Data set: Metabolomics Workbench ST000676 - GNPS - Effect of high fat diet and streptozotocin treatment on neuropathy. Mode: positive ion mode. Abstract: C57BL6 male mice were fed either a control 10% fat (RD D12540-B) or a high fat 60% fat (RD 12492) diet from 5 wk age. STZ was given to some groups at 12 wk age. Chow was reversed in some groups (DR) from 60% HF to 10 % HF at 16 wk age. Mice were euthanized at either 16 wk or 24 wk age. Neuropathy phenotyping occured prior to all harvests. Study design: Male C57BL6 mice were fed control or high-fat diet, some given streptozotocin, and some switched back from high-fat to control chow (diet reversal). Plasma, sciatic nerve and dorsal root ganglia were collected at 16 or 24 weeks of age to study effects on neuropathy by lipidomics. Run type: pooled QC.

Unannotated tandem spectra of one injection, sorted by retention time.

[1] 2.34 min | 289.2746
#mass	I
59.063	31
89.058	228
95.084	78
107.068	291
191.177	1000
289.273	205

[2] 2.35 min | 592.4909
#mass	I
59.063	126
279.228	104
281.240	104
312.218	89
340.260	122
521.431	89
539.447	126
551.435	256
557.455	1000
575.472	972

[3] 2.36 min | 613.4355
#mass	I
279.228	77
335.125	161
406.375	110
436.356	115
542.450	83
553.251	87
560.477	551
578.484	1000
596.491	846
613.440	656

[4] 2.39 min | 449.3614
#mass	I
59.065	50
227.179	22
403.371	19
413.331	118
431.350	197
449.357	1000

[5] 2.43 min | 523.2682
#mass	I
59.064	178
104.109	29
184.074	211
185.065	23
185.075	27
403.219	245
403.354	46
505.433	39
506.359	257
523.270	1000

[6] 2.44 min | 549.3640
#mass	I
119.087	195
120.089	59
133.065	42
264.129	59
307.114	36
398.211	38
490.282	107
490.302	62
532.276	1000
549.357	466

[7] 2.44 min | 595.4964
#mass	I
279.233	64
317.124	125
375.358	53
391.357	110
435.348	186
542.452	47
559.469	331
560.477	153
577.485	1000
578.491	65

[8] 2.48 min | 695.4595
#mass	I
59.063	64
104.109	86
262.080	43
554.336	1000
554.843	42
562.320	45
580.538	317
605.205	42
635.198	28
695.465	414

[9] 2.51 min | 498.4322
#mass	I
89.060	53
133.085	65
177.111	36
178.114	36
283.175	129
284.176	196
285.181	218
372.968	42
481.402	142
498.426	1000

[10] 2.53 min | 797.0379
#mass	I
104.105	54
184.071	45
487.263	119
506.381	10
524.375	621
525.382	52
546.353	1000
547.349	84
548.374	32
797.047	269

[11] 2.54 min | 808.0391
#mass	I
341.316	10
487.286	134
525.365	15
544.831	10
546.354	1000
547.345	18
808.036	306

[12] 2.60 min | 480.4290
#mass	I
133.097	43
167.994	48
239.146	246
263.199	60
301.252	64
339.293	68
445.343	59
445.363	195
463.361	70
480.426	1000
